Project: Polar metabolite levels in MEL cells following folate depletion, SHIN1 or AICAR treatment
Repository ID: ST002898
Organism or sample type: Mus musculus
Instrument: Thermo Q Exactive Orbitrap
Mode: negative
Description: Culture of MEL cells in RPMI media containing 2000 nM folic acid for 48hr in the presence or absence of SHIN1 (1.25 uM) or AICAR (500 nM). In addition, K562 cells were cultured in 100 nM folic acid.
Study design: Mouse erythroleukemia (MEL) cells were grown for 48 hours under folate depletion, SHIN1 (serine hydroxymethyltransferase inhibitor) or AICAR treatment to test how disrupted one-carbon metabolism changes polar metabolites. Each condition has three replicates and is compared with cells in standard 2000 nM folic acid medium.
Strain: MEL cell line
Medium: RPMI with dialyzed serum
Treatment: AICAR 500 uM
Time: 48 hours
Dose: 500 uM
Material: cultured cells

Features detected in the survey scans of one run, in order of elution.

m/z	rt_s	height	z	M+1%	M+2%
154.998	585	6.5e5	-	-	-
317.015	585	6.0e5	-	-	-
110.985	585	4.4e5	-	-	-
323.042	585	3.5e5	-	-	-
200.020	585	3.1e5	-	-	-
314.051	585	2.9e5	-	-	-
155.994	585	2.9e5	-	-	-
338.073	585	2.5e5	-	-	-
259.009	585	2.4e5	-	-	-
77.028	585	2.0e5	-	-	-
315.036	585	2.0e5	-	-	-
262.056	585	1.7e5	-	-	-
313.068	585	1.6e5	-	-	-
250.093	585	1.4e5	-	-	-
100.040	585	1.3e5	-	-	-
279.035	585	1.3e5	-	-	-
179.019	585	1.3e5	-	-	-
263.040	585	1.2e5	-	-	-
228.999	585	1.1e5	-	-	-
127.998	585	1.1e5	-	-	-
337.041	585	1.1e5	-	-	-
305.070	585	1.0e5	-	-	-
256.046	585	9.0e4	-	-	-
215.019	585	8.8e4	-	-	-
186.040	585	8.3e4	-	-	-
305.051	587	9.9e5	1	11	-
320.062	587	4.6e5	-	-	-
146.055	587	3.9e5	-	-	-
397.115	587	3.4e5	-	-	-
409.098	587	3.4e5	-	-	-
353.072	587	2.6e5	-	-	-
304.115	587	2.4e5	-	-	-
128.039	587	2.2e5	-	-	-
379.052	587	2.1e5	-	-	-
291.035	587	1.9e5	-	-	-
321.046	587	1.9e5	-	-	-
347.043	587	1.6e5	-	-	-
221.030	587	1.6e5	-	-	-
416.083	587	1.6e5	-	-	-
276.072	587	1.5e5	-	-	-
151.056	587	1.5e5	-	-	-
285.025	587	1.4e5	-	-	-
331.055	587	1.3e5	-	-	-
308.062	587	1.3e5	-	-	-
186.025	587	1.3e5	-	-	-
331.046	587	1.3e5	-	-	-
232.046	587	1.2e5	-	-	-
250.057	587	1.2e5	-	-	-
143.035	587	9.3e4	-	-	-
147.043	590	9.9e5	-	-	-
659.232	590	6.4e5	-	-	-
476.164	590	3.4e5	-	-	-
174.012	590	3.0e5	-	-	-
326.072	590	2.7e5	-	-	-
232.082	590	2.4e5	-	-	-
228.051	590	2.3e5	-	-	-
289.020	590	2.3e5	-	-	-
261.025	590	2.3e5	-	-	-
512.051	590	2.1e5	-	-	-
310.020	590	2.0e5	-	-	-
107.066	590	1.9e5	-	-	-
184.001	590	1.8e5	-	-	-
265.056	590	1.6e5	-	-	-
305.032	590	1.5e5	-	-	-
201.051	590	1.5e5	-	-	-
129.032	590	1.5e5	-	-	-
335.073	590	1.3e5	-	-	-
293.099	590	1.2e5	-	-	-
112.999	590	1.1e5	-	-	-
82.030	590	9.6e4	-	-	-
202.035	592	7.9e5	-	-	-
168.043	592	7.8e5	-	-	-
95.962	592	5.7e5	-	-	-
351.093	592	4.8e5	-	-	-
427.125	592	4.3e5	-	-	-
167.035	592	4.2e5	-	-	-
88.988	592	3.6e5	-	-	-
260.041	592	3.5e5	-	-	-
300.072	592	2.1e5	-	-	-
123.993	592	2.1e5	-	-	-
146.059	592	2.1e5	-	-	-
365.124	592	2.1e5	-	-	-
218.035	592	2.0e5	-	-	-
202.003	592	1.9e5	-	-	-
200.069	592	1.8e5	-	-	-
226.048	592	1.8e5	-	-	-
121.029	592	1.6e5	-	-	-
159.030	592	1.6e5	-	-	-
512.177	592	1.4e5	-	-	-
156.030	592	1.3e5	-	-	-
170.046	592	1.1e5	-	-	-
242.079	592	8.7e4	-	-	-
188.020	592	8.6e4	-	-	-
280.035	594	1.0e6	-	-	-
351.057	594	5.1e5	-	-	-
301.065	594	4.3e5	-	-	-
223.045	594	2.0e5	-	-	-
98.974	594	1.1e5	-	-	-
258.061	594	1.1e5	-	-	-
267.072	597	7.2e5	1	12	-
343.091	597	3.8e5	-	-	-
334.125	597	3.5e5	-	-	-
278.057	597	3.5e5	-	-	-
246.062	597	2.3e5	-	-	-
201.040	597	1.7e5	-	-	-
131.989	597	1.5e5	-	-	-
146.018	597	1.3e5	-	-	-
306.063	597	1.2e5	-	-	-
198.040	597	1.2e5	-	-	-
125.900	597	1.1e5	-	-	-
174.947	597	1.1e5	-	-	-
300.036	599	7.0e5	1	13	-
307.083	599	4.6e5	-	-	-
133.027	599	4.0e5	-	-	-
118.998	599	4.0e5	-	-	-
71.014	599	3.6e5	-	-	-
334.046	599	3.0e5	-	-	-
346.041	599	2.5e5	-	-	-
199.024	599	2.4e5	-	-	-
249.025	599	2.2e5	-	-	-
312.057	599	1.8e5	-	-	-
169.986	599	1.6e5	-	-	-
374.085	599	1.5e5	-	-	-
218.067	599	1.3e5	-	-	-
558.065	599	1.3e5	-	-	-
126.019	599	1.2e5	-	-	-
298.040	599	1.2e5	-	-	-
334.058	599	1.1e5	-	-	-
136.037	599	1.1e5	-	-	-
103.999	599	1.0e5	-	-	-
230.030	599	1.0e5	-	-	-
351.037	599	9.8e4	-	-	-
153.030	599	8.7e4	-	-	-
233.030	599	8.5e4	-	-	-
360.057	599	8.4e4	-	-	-
277.056	601	7.1e5	-	-	-
336.109	601	6.0e5	-	-	-
319.076	601	5.6e5	-	-	-
363.073	601	4.2e5	-	-	-
419.046	601	3.8e5	-	-	-
347.122	601	3.7e5	-	-	-
290.051	601	3.2e5	-	-	-
391.032	601	2.6e5	-	-	-
272.053	601	2.5e5	-	-	-
335.062	601	1.9e5	-	-	-
379.032	601	1.7e5	-	-	-
352.069	601	1.5e5	-	-	-
466.100	601	1.2e5	-	-	-
261.072	601	1.2e5	-	-	-
132.045	601	1.1e5	-	-	-
363.057	601	1.1e5	-	-	-
377.017	601	1.0e5	-	-	-
261.061	601	9.7e4	-	-	-
132.017	601	9.6e4	-	-	-
127.051	601	9.0e4	-	-	-
109.040	601	8.4e4	-	-	-
297.036	603	1.0e6	-	-	-
350.053	603	9.1e5	-	-	-
380.063	603	3.7e5	-	-	-
382.080	603	3.3e5	-	-	-
171.006	603	3.1e5	-	-	-
268.030	603	3.0e5	-	-	-
160.025	603	2.7e5	-	-	-
349.057	603	2.4e5	-	-	-
300.048	603	2.1e5	-	-	-
492.075	603	2.0e5	-	-	-
240.014	603	1.7e5	-	-	-
165.053	603	1.6e5	-	-	-
329.120	603	1.5e5	-	-	-
273.025	603	1.5e5	-	-	-
190.053	603	1.4e5	-	-	-
212.020	603	1.3e5	-	-	-
157.123	603	1.2e5	-	-	-
309.046	603	1.1e5	-	-	-
351.102	603	1.1e5	-	-	-
299.052	603	1.1e5	-	-	-
379.068	603	9.9e4	-	-	-
317.062	603	9.2e4	-	-	-
116.959	603	8.8e4	-	-	-
262.056	603	8.4e4	-	-	-
289.019	603	8.3e4	-	-	-
186.038	606	5.2e5	-	-	-
229.035	606	5.1e5	-	-	-
306.046	606	4.2e5	-	-	-
346.056	606	3.4e5	-	-	-
278.051	606	2.9e5	-	-	-
470.093	606	2.4e5	-	-	-
110.024	606	2.2e5	-	-	-
491.096	606	2.1e5	-	-	-
319.031	606	2.0e5	-	-	-
282.083	606	1.9e5	-	-	-
229.011	606	1.6e5	-	-	-
448.103	606	1.1e5	-	-	-
333.047	606	1.1e5	-	-	-
316.031	606	1.0e5	-	-	-
448.004	606	9.9e4	-	-	-
259.022	606	9.9e4	-	-	-
502.118	608	9.3e5	1	12	5
302.052	608	8.1e5	1	12	-
78.959	608	6.8e5	-	-	-
